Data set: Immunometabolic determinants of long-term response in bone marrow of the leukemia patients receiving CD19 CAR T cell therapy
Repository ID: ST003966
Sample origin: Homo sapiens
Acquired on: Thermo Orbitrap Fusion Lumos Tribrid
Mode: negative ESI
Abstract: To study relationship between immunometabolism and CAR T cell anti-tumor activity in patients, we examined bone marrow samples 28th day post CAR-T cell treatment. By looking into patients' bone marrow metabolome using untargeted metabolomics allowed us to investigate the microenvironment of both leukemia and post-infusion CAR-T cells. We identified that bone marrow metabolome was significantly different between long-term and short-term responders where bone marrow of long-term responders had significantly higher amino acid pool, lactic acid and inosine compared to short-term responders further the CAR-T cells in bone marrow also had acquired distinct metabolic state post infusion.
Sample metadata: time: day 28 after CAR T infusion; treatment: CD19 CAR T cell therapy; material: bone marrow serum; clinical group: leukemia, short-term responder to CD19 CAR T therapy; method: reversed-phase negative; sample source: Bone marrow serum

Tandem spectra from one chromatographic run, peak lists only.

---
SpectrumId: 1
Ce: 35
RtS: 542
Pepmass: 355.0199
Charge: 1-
mz: [108.990, 132.990, 140.995, 154.992, 190.992, 198.982, 210.998, 228.989, 231.005, 251.011]
rel_int: [21, 24, 22, 30, 84, 20, 100, 23, 72, 20]

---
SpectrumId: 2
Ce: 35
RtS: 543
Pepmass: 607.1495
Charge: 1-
mz: [100.933, 116.928, 126.949, 154.943, 182.938, 257.946, 258.954, 353.120, 369.115, 407.131]
rel_int: [25, 100, 34, 39, 40, 34, 42, 55, 65, 26]

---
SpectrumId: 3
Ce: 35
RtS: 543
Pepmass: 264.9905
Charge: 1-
mz: [68.995, 92.995, 96.960, 112.985, 116.995, 128.995, 178.992, 216.988, 244.984, 264.989]
rel_int: [100, 24, 41, 51, 38, 45, 65, 88, 41, 29]

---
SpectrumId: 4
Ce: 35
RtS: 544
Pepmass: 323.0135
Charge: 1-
mz: [68.995, 92.995, 102.933, 116.995, 166.992, 178.992, 198.998, 216.988, 219.004, 282.980]
rel_int: [21, 54, 20, 80, 39, 100, 83, 92, 40, 29]

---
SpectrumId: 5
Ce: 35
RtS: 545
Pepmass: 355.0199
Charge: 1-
mz: [92.995, 108.990, 116.995, 154.992, 178.992, 190.992, 210.998, 228.988, 231.004, 266.985]
rel_int: [21, 24, 20, 19, 22, 78, 100, 30, 61, 27]

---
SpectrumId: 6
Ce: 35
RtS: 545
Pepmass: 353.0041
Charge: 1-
mz: [92.995, 108.990, 116.995, 128.996, 140.995, 178.992, 188.996, 216.989, 228.989, 248.994]
rel_int: [100, 38, 39, 36, 40, 54, 35, 53, 71, 52]

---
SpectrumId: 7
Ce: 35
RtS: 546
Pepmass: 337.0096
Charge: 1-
mz: [92.995, 116.995, 166.992, 173.001, 193.007, 204.988, 213.014, 228.989, 232.983, 256.984]
rel_int: [63, 100, 85, 76, 100, 80, 78, 96, 73, 64]

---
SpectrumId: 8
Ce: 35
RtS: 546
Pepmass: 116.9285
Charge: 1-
mz: [99.925, 116.928]
rel_int: [100, 56]

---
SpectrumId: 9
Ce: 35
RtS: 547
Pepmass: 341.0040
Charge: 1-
mz: [68.995, 92.995, 102.933, 116.995, 166.992, 204.988, 216.988, 236.995, 252.988, 280.984]
rel_int: [13, 24, 21, 15, 16, 10, 100, 45, 15, 11]

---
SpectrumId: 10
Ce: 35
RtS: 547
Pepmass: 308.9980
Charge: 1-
mz: [90.985, 92.995, 116.995, 152.084, 154.992, 170.987, 204.988, 224.994, 240.989, 268.984]
rel_int: [7, 8, 8, 10, 16, 6, 100, 22, 9, 7]

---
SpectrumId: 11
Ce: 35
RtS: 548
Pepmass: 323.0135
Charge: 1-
mz: [78.959, 92.995, 116.995, 146.960, 174.955, 178.992, 198.998, 216.988, 219.004, 282.980]
rel_int: [44, 60, 30, 33, 25, 100, 71, 68, 58, 26]

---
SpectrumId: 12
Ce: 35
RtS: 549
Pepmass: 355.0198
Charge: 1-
mz: [92.995, 108.990, 116.995, 154.992, 178.992, 190.992, 210.998, 228.988, 231.004, 266.985]
rel_int: [19, 20, 19, 27, 21, 72, 100, 35, 60, 37]

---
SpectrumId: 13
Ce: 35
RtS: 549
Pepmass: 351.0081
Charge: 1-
mz: [92.995, 108.990, 116.995, 140.995, 178.992, 198.998, 206.987, 216.989, 226.993, 246.999]
rel_int: [28, 31, 39, 43, 100, 34, 66, 41, 81, 53]

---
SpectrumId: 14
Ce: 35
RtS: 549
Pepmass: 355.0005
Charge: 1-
mz: [92.995, 116.995, 154.992, 190.992, 210.998, 228.989, 231.004, 251.010, 266.985, 294.980]
rel_int: [22, 21, 35, 76, 100, 47, 74, 22, 41, 23]

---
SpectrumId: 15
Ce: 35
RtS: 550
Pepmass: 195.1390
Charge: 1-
mz: [44.998, 76.934, 88.945, 89.021, 104.928, 116.996, 128.995, 130.992, 132.934, 195.138]
rel_int: [23, 9, 17, 9, 100, 15, 8, 30, 22, 33]

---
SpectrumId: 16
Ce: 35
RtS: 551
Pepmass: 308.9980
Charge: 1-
mz: [68.995, 92.995, 116.995, 154.992, 173.001, 200.996, 204.988, 224.995, 240.989, 268.984]
rel_int: [8, 12, 11, 14, 7, 7, 100, 28, 9, 7]

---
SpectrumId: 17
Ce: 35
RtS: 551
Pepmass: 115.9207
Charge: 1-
mz: [41.998, 83.930, 99.925, 115.920]
rel_int: [5, 4, 100, 51]

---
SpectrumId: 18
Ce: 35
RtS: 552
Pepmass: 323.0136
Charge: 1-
mz: [78.959, 92.995, 96.969, 146.960, 166.992, 174.955, 178.992, 198.998, 216.988, 219.004]
rel_int: [100, 6, 43, 4, 4, 4, 11, 8, 6, 5]

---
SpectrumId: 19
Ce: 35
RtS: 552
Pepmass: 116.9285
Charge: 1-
mz: [99.925, 116.928]
rel_int: [100, 58]

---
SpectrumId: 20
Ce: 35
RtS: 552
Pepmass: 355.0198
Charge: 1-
mz: [92.995, 108.990, 116.995, 140.995, 186.998, 190.992, 210.998, 228.988, 231.004, 266.985]
rel_int: [17, 19, 19, 17, 17, 72, 100, 36, 69, 35]

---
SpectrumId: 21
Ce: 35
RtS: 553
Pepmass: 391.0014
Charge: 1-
mz: [68.995, 92.995, 112.985, 116.995, 154.992, 174.955, 178.992, 182.987, 216.988, 266.985]
rel_int: [50, 56, 51, 63, 59, 50, 51, 48, 100, 93]

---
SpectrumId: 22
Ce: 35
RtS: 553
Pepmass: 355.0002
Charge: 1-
mz: [92.995, 116.995, 140.995, 154.992, 186.998, 190.992, 210.998, 228.988, 231.004, 266.985]
rel_int: [23, 24, 20, 20, 20, 68, 100, 49, 77, 46]

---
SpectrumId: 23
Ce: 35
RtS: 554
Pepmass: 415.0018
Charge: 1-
mz: [68.995, 112.985, 202.992, 222.998, 230.986, 240.988, 250.992, 268.983, 270.999, 306.980]
rel_int: [48, 44, 71, 69, 46, 72, 100, 69, 81, 59]

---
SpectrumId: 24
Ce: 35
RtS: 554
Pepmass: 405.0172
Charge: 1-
mz: [68.995, 92.995, 112.985, 116.995, 128.996, 186.998, 240.988, 256.983, 260.995, 281.001]
rel_int: [18, 31, 23, 19, 20, 19, 100, 19, 67, 37]

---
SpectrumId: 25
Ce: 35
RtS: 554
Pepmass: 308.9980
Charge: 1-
mz: [68.995, 92.995, 96.960, 116.995, 154.992, 202.991, 204.988, 224.995, 240.989, 288.990]
rel_int: [10, 13, 7, 8, 12, 7, 100, 24, 9, 7]

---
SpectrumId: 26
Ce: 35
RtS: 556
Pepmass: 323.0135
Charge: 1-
mz: [78.959, 92.995, 96.969, 116.995, 146.961, 178.992, 198.998, 216.988, 219.004, 282.980]
rel_int: [100, 19, 43, 11, 13, 31, 26, 16, 18, 10]

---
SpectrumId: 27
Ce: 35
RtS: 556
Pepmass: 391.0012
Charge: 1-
mz: [92.995, 112.985, 116.995, 154.992, 170.987, 174.955, 178.992, 216.988, 244.983, 266.985]
rel_int: [69, 54, 51, 60, 60, 52, 60, 100, 52, 96]

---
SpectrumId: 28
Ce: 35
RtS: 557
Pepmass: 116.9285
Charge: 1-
mz: [99.925, 116.928]
rel_int: [100, 60]

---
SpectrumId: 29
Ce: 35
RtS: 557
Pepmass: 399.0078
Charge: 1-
mz: [104.928, 112.985, 148.918, 178.992, 210.998, 234.998, 252.988, 255.004, 290.986, 318.980]
rel_int: [100, 51, 47, 65, 60, 77, 49, 73, 75, 75]

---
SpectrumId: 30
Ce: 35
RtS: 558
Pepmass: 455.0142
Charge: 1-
mz: [68.995, 92.995, 94.994, 112.985, 116.928, 170.987, 240.989, 246.999, 290.985, 310.992]
rel_int: [61, 50, 41, 92, 40, 56, 54, 44, 100, 55]

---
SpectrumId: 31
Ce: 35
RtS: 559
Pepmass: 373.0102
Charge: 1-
mz: [68.995, 83.931, 92.995, 178.992, 216.989, 228.989, 248.995, 264.989, 266.986, 269.002]
rel_int: [13, 14, 18, 16, 20, 100, 64, 16, 28, 23]

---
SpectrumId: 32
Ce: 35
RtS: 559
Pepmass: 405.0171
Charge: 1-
mz: [92.995, 112.985, 116.995, 204.988, 238.993, 240.988, 260.995, 276.989, 278.985, 281.001]
rel_int: [22, 21, 17, 16, 18, 100, 82, 17, 24, 58]

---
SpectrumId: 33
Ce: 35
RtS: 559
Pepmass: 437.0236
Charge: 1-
mz: [68.995, 112.985, 152.996, 170.987, 216.989, 240.989, 252.989, 272.995, 290.985, 293.001]
rel_int: [41, 63, 39, 40, 46, 40, 82, 100, 54, 59]

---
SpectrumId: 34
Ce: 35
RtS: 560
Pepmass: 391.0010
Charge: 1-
mz: [92.995, 116.995, 170.987, 174.955, 178.992, 182.987, 216.988, 244.983, 266.985, 302.986]
rel_int: [44, 36, 39, 54, 45, 34, 82, 33, 100, 33]

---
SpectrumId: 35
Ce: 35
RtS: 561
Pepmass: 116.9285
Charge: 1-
mz: [99.925, 116.928]
rel_int: [100, 58]

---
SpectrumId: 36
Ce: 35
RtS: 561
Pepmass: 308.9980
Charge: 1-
mz: [68.995, 92.995, 116.995, 154.992, 200.996, 204.988, 224.995, 228.990, 240.989, 268.984]
rel_int: [8, 11, 12, 10, 9, 100, 17, 7, 16, 9]

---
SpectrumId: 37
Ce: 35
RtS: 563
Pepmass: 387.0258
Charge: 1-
mz: [116.995, 136.894, 202.992, 216.989, 222.998, 240.989, 243.004, 263.010, 278.985, 306.980]
rel_int: [14, 24, 45, 18, 100, 28, 64, 42, 14, 20]

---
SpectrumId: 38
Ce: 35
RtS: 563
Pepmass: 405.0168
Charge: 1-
mz: [68.995, 92.995, 108.990, 146.987, 240.989, 260.995, 276.988, 278.985, 281.001, 324.990]
rel_int: [13, 18, 13, 13, 100, 60, 16, 26, 37, 17]

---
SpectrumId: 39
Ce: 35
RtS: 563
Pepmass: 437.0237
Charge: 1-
mz: [68.995, 112.985, 216.989, 240.988, 252.988, 272.995, 288.989, 290.985, 293.001, 391.284]
rel_int: [16, 25, 15, 16, 41, 49, 16, 27, 28, 100]

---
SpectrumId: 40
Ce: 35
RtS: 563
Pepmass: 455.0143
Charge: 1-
mz: [68.995, 112.985, 116.928, 146.987, 170.987, 240.988, 278.986, 290.986, 310.991, 326.986]
rel_int: [57, 75, 49, 46, 40, 39, 40, 100, 47, 41]

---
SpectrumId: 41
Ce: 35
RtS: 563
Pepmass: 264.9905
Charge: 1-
mz: [68.995, 96.960, 99.925, 112.985, 116.928, 116.995, 128.995, 178.992, 216.988, 264.989]
rel_int: [100, 48, 49, 53, 34, 50, 56, 76, 60, 40]

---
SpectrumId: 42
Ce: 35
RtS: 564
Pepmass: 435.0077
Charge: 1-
mz: [68.995, 78.959, 92.995, 112.985, 152.995, 170.987, 238.992, 240.988, 268.983, 306.980]
rel_int: [22, 24, 29, 35, 100, 22, 20, 27, 20, 22]

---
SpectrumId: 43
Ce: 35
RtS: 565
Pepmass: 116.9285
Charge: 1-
mz: [99.925, 116.928]
rel_int: [100, 58]

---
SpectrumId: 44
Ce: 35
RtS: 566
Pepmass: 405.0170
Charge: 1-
mz: [92.995, 190.992, 240.988, 260.994, 276.988, 278.985, 281.001, 301.008, 304.983, 324.990]
rel_int: [14, 13, 100, 56, 14, 17, 44, 12, 13, 14]

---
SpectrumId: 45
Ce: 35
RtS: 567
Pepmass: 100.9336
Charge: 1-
mz: [41.003, 46.031, 55.018, 57.034, 62.075, 79.957, 83.930, 100.933]
rel_int: [2, 2, 2, 11, 2, 3, 67, 100]

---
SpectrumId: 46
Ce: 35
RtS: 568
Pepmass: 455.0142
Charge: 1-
mz: [68.995, 112.985, 146.987, 154.992, 170.987, 238.992, 240.989, 290.985, 310.992, 328.982]
rel_int: [35, 36, 23, 28, 28, 25, 44, 100, 37, 24]

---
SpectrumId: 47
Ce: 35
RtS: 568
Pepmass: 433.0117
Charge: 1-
mz: [78.959, 152.995, 216.989, 229.007, 240.989, 249.014, 256.983, 268.983, 276.989, 288.990]
rel_int: [32, 100, 12, 15, 25, 15, 13, 18, 12, 15]

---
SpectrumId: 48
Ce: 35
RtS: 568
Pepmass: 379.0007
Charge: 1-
mz: [68.995, 78.959, 112.985, 178.992, 215.011, 252.989, 290.985, 311.168, 318.980, 338.986]
rel_int: [8, 100, 9, 6, 7, 7, 14, 19, 12, 7]

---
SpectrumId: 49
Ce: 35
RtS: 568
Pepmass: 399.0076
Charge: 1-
mz: [104.928, 112.985, 116.928, 178.992, 185.017, 206.987, 210.998, 234.998, 255.004, 290.986]
rel_int: [100, 70, 58, 56, 70, 64, 58, 67, 63, 88]

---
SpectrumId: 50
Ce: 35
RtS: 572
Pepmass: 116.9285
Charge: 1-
mz: [99.925, 116.928]
rel_int: [100, 58]

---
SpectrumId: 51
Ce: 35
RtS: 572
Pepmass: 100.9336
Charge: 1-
mz: [41.003, 57.034, 74.084, 83.930, 100.933]
rel_int: [4, 9, 2, 64, 100]

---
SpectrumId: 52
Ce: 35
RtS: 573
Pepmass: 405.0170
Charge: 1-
mz: [68.995, 112.985, 116.995, 240.988, 260.995, 276.989, 278.985, 281.001, 304.984, 324.990]
rel_int: [13, 13, 12, 100, 67, 14, 23, 40, 11, 13]

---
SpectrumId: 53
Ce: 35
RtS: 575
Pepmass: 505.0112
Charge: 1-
mz: [92.995, 112.985, 146.987, 216.989, 226.993, 279.232, 281.002, 290.985, 318.980, 340.982]
rel_int: [50, 97, 53, 60, 49, 100, 54, 88, 56, 83]

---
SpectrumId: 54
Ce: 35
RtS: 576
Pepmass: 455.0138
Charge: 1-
mz: [112.985, 116.928, 240.989, 266.985, 278.985, 290.985, 310.992, 326.986, 328.982, 374.986]
rel_int: [43, 35, 30, 37, 31, 100, 56, 31, 41, 32]

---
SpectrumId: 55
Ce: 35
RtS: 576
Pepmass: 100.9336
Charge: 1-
mz: [57.034, 83.930, 100.933]
rel_int: [9, 66, 100]

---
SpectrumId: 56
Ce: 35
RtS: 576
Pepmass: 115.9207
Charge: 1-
mz: [83.930, 99.925, 115.920]
rel_int: [4, 100, 47]

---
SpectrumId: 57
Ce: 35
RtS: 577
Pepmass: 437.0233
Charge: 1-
mz: [112.985, 152.996, 216.988, 240.988, 252.988, 272.995, 290.985, 293.001, 313.007, 336.990]
rel_int: [25, 21, 20, 21, 65, 100, 43, 39, 22, 20]

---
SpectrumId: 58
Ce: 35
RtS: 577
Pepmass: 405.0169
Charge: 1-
mz: [190.992, 240.988, 260.995, 276.988, 278.985, 281.001, 296.995, 301.007, 304.983, 324.989]
rel_int: [9, 100, 71, 10, 12, 43, 9, 12, 10, 14]

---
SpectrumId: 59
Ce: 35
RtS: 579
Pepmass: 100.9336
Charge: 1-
mz: [41.003, 57.034, 83.930, 100.933]
rel_int: [3, 6, 63, 100]

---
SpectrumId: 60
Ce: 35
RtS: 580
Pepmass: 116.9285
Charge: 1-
mz: [99.925, 116.928]
rel_int: [100, 60]

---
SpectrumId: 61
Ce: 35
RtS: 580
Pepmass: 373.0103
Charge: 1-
mz: [68.995, 83.930, 178.992, 216.989, 228.989, 248.995, 266.986, 269.001, 292.984, 312.991]
rel_int: [7, 16, 13, 8, 100, 66, 11, 24, 8, 8]

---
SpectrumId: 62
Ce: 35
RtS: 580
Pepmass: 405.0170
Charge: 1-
mz: [92.995, 112.985, 204.989, 240.988, 260.994, 276.989, 278.985, 281.001, 304.983, 324.990]
rel_int: [12, 14, 12, 100, 75, 12, 11, 56, 12, 11]

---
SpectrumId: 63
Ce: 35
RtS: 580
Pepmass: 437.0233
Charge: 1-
mz: [112.985, 152.995, 222.998, 252.988, 266.985, 272.995, 288.989, 290.986, 293.001, 313.008]
rel_int: [26, 22, 19, 75, 19, 100, 18, 25, 59, 23]

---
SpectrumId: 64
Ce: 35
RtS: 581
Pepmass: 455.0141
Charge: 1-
mz: [112.985, 192.989, 240.989, 254.985, 266.986, 290.985, 310.992, 328.982, 330.998, 374.986]
rel_int: [28, 22, 26, 20, 25, 100, 45, 34, 24, 20]

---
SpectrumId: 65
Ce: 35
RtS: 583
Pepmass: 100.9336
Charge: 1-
mz: [41.003, 57.034, 76.967, 83.930, 100.933]
rel_int: [3, 8, 2, 58, 100]

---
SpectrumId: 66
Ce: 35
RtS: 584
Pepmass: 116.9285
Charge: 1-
mz: [99.925, 116.928]
rel_int: [100, 58]

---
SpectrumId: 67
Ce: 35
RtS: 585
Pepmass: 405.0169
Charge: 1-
mz: [68.995, 92.995, 240.988, 260.994, 278.984, 281.001, 296.995, 301.007, 304.984, 324.990]
rel_int: [11, 10, 100, 76, 10, 50, 9, 9, 9, 11]

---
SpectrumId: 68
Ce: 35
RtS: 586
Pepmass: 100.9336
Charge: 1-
mz: [41.003, 57.034, 83.930, 100.933]
rel_int: [4, 7, 64, 100]

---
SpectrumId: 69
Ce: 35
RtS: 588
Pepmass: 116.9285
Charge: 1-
mz: [99.925, 116.928]
rel_int: [100, 59]

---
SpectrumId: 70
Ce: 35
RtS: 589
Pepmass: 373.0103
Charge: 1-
mz: [68.995, 83.930, 84.931, 178.992, 216.989, 228.989, 248.995, 266.986, 269.002, 289.009]
rel_int: [6, 26, 10, 11, 7, 100, 71, 7, 30, 7]

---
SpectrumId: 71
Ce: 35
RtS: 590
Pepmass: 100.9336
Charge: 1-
mz: [41.003, 57.034, 83.930, 100.933]
rel_int: [3, 6, 67, 100]

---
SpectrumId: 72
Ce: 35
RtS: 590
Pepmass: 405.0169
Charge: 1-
mz: [68.995, 116.928, 212.996, 218.987, 240.989, 260.995, 278.985, 281.001, 301.007, 324.991]
rel_int: [9, 8, 8, 8, 100, 76, 10, 49, 13, 9]

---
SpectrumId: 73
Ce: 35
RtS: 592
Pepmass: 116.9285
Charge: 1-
mz: [99.925, 116.928]
rel_int: [100, 59]

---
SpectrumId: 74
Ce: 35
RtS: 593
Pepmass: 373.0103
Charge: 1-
mz: [68.995, 83.930, 84.931, 87.008, 92.995, 178.992, 228.989, 248.995, 264.989, 269.002]
rel_int: [6, 16, 7, 6, 7, 11, 100, 62, 7, 22]

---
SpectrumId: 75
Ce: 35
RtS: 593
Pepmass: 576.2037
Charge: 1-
mz: [78.959, 100.933, 141.959, 152.995, 163.897, 164.904, 196.894, 205.931, 279.232, 576.202]
rel_int: [73, 19, 26, 100, 26, 41, 18, 15, 48, 19]

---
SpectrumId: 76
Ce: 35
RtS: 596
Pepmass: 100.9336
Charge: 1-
mz: [41.003, 57.034, 83.930, 100.933]
rel_int: [2, 7, 63, 100]

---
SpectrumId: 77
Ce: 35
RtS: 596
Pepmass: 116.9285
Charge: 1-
mz: [99.925, 116.928]
rel_int: [100, 57]

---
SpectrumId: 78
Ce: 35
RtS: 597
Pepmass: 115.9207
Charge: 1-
mz: [83.930, 99.925, 115.920]
rel_int: [4, 100, 53]

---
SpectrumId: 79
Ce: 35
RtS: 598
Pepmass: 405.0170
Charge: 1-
mz: [68.995, 92.995, 185.118, 238.993, 240.989, 254.986, 260.995, 276.990, 281.001, 301.008]
rel_int: [8, 7, 8, 7, 100, 9, 72, 8, 40, 11]

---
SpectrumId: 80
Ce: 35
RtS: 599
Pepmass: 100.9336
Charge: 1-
mz: [41.003, 57.034, 83.930, 100.933]
rel_int: [2, 5, 66, 100]

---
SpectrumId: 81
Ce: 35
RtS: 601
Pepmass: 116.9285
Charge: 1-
mz: [99.925, 116.928]
rel_int: [100, 56]

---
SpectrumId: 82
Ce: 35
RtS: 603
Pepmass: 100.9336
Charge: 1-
mz: [57.034, 83.930, 100.933]
rel_int: [6, 68, 100]

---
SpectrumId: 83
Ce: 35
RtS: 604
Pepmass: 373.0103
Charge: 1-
mz: [83.930, 84.931, 87.008, 178.992, 198.998, 216.989, 228.989, 248.995, 264.989, 269.001]
rel_int: [22, 11, 8, 15, 7, 11, 100, 73, 8, 36]

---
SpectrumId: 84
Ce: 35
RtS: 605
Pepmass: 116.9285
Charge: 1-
mz: [99.925, 116.928]
rel_int: [100, 60]

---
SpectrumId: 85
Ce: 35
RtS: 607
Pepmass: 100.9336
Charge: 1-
mz: [41.003, 57.034, 83.930, 100.933]
rel_int: [3, 7, 70, 100]

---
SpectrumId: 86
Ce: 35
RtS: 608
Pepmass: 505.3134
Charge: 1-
mz: [78.959, 242.079, 279.232, 280.236, 505.313]
rel_int: [4, 3, 47, 100, 4]

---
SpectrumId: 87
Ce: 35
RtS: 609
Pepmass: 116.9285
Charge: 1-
mz: [99.925, 116.928]
rel_int: [100, 60]

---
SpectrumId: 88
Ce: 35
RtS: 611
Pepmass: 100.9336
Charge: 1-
mz: [41.003, 57.034, 83.930, 100.933]
rel_int: [3, 4, 71, 100]

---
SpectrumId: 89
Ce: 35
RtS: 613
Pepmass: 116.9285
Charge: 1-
mz: [99.925, 116.928]
rel_int: [100, 59]

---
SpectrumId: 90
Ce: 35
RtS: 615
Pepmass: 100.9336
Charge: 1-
mz: [41.003, 57.034, 83.930, 100.933]
rel_int: [3, 5, 67, 100]

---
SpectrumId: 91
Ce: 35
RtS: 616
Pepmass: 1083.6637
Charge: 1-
mz: [224.068, 279.231, 504.308, 564.328]
rel_int: [9, 100, 92, 19]

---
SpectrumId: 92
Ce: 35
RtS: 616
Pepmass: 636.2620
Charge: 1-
mz: [116.928]
rel_int: [100]

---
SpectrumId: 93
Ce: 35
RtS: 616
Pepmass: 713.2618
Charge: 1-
mz: [78.959, 102.933, 103.931, 119.926, 146.923, 147.921, 149.936, 192.928, 193.926, 224.068]
rel_int: [25, 55, 50, 14, 27, 100, 46, 11, 26, 13]

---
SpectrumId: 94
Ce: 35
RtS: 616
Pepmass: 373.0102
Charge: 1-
mz: [68.995, 112.985, 178.992, 216.989, 228.989, 248.995, 264.989, 266.985, 269.001, 292.986]
rel_int: [7, 10, 11, 8, 100, 68, 8, 7, 27, 7]

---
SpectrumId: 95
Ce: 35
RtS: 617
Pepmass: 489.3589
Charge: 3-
mz: [178.293, 427.357, 445.368, 453.336, 471.347, 472.350, 489.357]
rel_int: [1, 2, 2, 2, 11, 1, 100]

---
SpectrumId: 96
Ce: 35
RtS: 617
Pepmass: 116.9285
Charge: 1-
mz: [73.029, 99.925, 116.928]
rel_int: [4, 100, 58]

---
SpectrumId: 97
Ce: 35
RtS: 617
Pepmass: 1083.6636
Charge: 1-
mz: [224.068, 279.231, 280.235, 281.238, 504.308, 505.311, 506.313, 564.329, 565.332, 566.334]
rel_int: [11, 100, 74, 21, 56, 82, 45, 9, 16, 12]

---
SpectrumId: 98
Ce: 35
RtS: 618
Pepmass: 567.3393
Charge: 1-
mz: [78.959, 224.069, 226.073, 279.232, 280.235, 281.238, 282.241, 283.263, 507.317, 508.340]
rel_int: [15, 16, 8, 47, 100, 71, 47, 80, 23, 8]

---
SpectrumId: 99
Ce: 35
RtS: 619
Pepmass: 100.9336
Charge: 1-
mz: [41.003, 57.034, 83.930, 100.933]
rel_int: [3, 6, 65, 100]

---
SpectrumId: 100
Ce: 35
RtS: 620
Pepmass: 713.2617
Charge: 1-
mz: [78.959, 102.933, 103.931, 119.926, 146.923, 147.921, 149.936, 168.042, 193.926, 224.068]
rel_int: [28, 55, 45, 12, 29, 100, 48, 16, 24, 18]

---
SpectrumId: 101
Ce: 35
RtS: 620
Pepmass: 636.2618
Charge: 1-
mz: [99.925, 112.985, 116.928]
rel_int: [3, 6, 100]

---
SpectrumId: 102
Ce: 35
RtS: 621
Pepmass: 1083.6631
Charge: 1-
mz: [224.069, 279.232, 504.308, 564.329]
rel_int: [9, 100, 87, 18]

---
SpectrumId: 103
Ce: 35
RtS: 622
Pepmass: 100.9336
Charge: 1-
mz: [41.003, 57.034, 83.930, 100.933]
rel_int: [3, 7, 66, 100]

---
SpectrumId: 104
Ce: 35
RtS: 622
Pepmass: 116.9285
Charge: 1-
mz: [99.925, 116.928]
rel_int: [100, 58]

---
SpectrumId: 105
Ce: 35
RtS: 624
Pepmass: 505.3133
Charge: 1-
mz: [78.959, 168.042, 224.068, 225.072, 239.164, 265.180, 279.232, 280.235, 283.190, 505.311]
rel_int: [9, 3, 11, 5, 5, 4, 45, 100, 3, 10]

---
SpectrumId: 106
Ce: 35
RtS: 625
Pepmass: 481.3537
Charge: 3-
mz: [141.128, 213.185, 259.191, 296.996, 317.001, 337.008, 419.352, 437.363, 463.342, 481.352]
rel_int: [2, 2, 34, 2, 2, 2, 2, 9, 9, 100]

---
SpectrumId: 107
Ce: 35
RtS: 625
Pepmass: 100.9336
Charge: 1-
mz: [57.034, 83.930, 100.933]
rel_int: [5, 72, 100]

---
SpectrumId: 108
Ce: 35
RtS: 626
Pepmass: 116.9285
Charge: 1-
mz: [99.925, 116.928]
rel_int: [100, 61]

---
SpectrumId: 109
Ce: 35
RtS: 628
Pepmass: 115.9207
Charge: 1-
mz: [99.925, 115.920]
rel_int: [100, 53]

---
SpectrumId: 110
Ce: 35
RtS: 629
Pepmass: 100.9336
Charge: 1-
mz: [57.034, 83.930, 100.933]
rel_int: [5, 66, 100]

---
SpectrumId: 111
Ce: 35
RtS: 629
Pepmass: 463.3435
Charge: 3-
mz: [279.004, 299.011, 318.980, 338.986, 347.258, 382.993, 401.341, 419.352, 445.331, 463.342]
rel_int: [2, 3, 3, 3, 2, 2, 4, 18, 13, 100]

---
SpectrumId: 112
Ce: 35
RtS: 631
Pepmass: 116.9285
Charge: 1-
mz: [99.925, 116.928]
rel_int: [100, 58]

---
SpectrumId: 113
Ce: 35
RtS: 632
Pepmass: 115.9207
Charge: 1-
mz: [83.930, 99.925, 115.920]
rel_int: [4, 100, 51]

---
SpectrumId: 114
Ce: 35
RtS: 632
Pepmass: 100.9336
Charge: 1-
mz: [41.003, 57.034, 83.930, 100.933]
rel_int: [2, 5, 63, 100]

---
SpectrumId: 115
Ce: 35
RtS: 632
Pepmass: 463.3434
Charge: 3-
mz: [181.123, 279.004, 318.980, 338.986, 347.258, 401.341, 419.352, 420.356, 445.331, 463.341]
rel_int: [3, 2, 3, 3, 4, 5, 34, 3, 11, 100]

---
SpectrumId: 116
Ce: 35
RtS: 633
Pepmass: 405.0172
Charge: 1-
mz: [68.995, 231.004, 240.989, 254.986, 260.995, 278.986, 281.001, 301.008, 324.991, 361.311]
rel_int: [8, 7, 100, 9, 69, 7, 46, 12, 9, 11]

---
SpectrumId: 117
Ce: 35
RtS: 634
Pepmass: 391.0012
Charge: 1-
mz: [116.995, 153.913, 216.989, 228.861, 229.859, 239.855, 255.838, 266.986, 286.992, 347.295]
rel_int: [10, 13, 43, 13, 13, 8, 22, 100, 32, 14]

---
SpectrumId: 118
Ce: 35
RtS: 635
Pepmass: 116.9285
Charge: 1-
mz: [99.925, 116.928]
rel_int: [100, 59]
